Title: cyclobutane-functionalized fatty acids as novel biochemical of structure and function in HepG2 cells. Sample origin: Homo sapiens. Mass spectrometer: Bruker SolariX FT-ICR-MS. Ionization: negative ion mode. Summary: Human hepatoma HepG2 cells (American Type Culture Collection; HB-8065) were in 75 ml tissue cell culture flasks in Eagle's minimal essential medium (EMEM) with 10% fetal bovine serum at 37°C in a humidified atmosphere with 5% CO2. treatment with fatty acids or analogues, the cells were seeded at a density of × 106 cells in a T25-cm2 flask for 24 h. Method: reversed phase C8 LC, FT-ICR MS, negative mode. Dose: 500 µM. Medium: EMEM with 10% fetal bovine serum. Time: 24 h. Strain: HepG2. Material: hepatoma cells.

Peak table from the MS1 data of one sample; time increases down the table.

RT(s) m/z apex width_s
1561 242.850 8.1e4 12
1561 1443.018 1.3e5 8
1561 370.771 6.3e4 13
1562 1579.999 1.5e5 13
1562 148.112 6.4e4 4
1563 1475.002 1.4e5 7
1563 815.529 1.3e5 13
1563 1528.048 1.2e5 10
1563 868.627 1.2e5 8
1563 639.520 1.1e5 5
1563 741.546 8.7e4 12
1564 1387.009 1.0e5 7
1564 766.599 1.0e5 5
1566 1495.987 1.1e5 12
1567 832.574 1.4e5 28
1568 671.077 8.6e4 6
1568 698.498 6.6e4 5
1569 879.569 1.5e5 30
1569 801.608 1.2e5 8
1570 829.511 1.4e5 21
1571 1550.035 1.4e5 18
1571 383.766 1.4e5 19
1571 255.526 6.4e4 9
1572 792.557 1.2e5 11
1572 191.640 6.9e4 15
1573 383.291 7.8e4 7
1574 511.399 1.5e5 14
1574 1522.008 1.3e5 11
1574 264.195 9.7e4 17
1574 153.516 9.1e4 18
1575 624.545 8.4e4 10
1576 1279.772 1.5e5 8
1576 1533.937 1.3e5 10
1576 674.470 1.0e5 9
1577 238.849 1.4e5 7
1577 836.523 1.3e5 12
1578 778.549 1.2e5 13
1579 888.651 1.5e5 9
1579 845.652 1.1e5 13
1580 806.556 1.4e5 6
1581 1480.042 1.1e5 10
1582 778.513 1.0e5 14
1583 854.569 1.1e5 6
1584 647.452 8.2e4 9
1585 976.662 1.3e5 7
1585 749.567 1.1e5 5
1585 845.513 8.9e4 4
1586 776.573 1.0e5 21
1587 1520.016 1.0e5 4
1587 1562.053 9.4e4 5
1587 358.771 8.0e4 10
1587 1446.036 1.5e5 19
1587 1421.989 1.5e5 7
1588 717.535 1.5e5 18
1588 1478.026 1.2e5 5
1588 491.396 9.6e4 12
1589 845.651 1.0e5 6
1589 716.451 8.1e4 7
1589 143.311 7.6e4 12
1590 691.496 1.3e5 15
1590 692.596 9.3e4 4
1591 668.541 1.2e5 13
1591 358.257 1.2e5 15
1591 495.395 6.2e4 5
1591 185.640 5.9e4 4
1592 148.716 8.3e4 13
1592 371.290 7.3e4 12
1593 960.668 1.4e5 13
1593 335.584 1.0e5 10
1594 248.191 1.5e5 16
1594 981.098 1.3e5 28
1594 1504.041 1.3e5 7
1594 371.766 1.1e5 16
1594 718.529 1.0e5 4
1594 742.622 7.5e4 7
1595 716.558 1.1e5 10
1595 491.730 8.2e4 14
1595 262.858 6.3e4 13
1596 290.235 8.5e4 4
1597 693.552 1.3e5 16
1598 1542.120 1.2e5 8
1598 1520.014 9.8e4 8
1598 715.495 8.1e4 7
1599 859.665 6.6e4 7
1601 401.289 9.9e4 89
1604 765.508 1.3e5 11
1604 871.525 1.3e5 12
1604 1035.703 1.2e5 7
1604 834.504 1.0e5 11
1605 1514.028 1.5e5 25
1605 1009.690 1.4e5 12
1605 747.565 9.0e4 13
1606 878.566 1.4e5 21
1606 1521.019 1.2e5 8
1608 776.573 1.3e5 22
1608 786.509 9.6e4 7
1609 708.599 1.5e5 14
1609 768.498 1.2e5 13
1609 388.267 1.1e5 94
1609 807.575 1.1e5 19
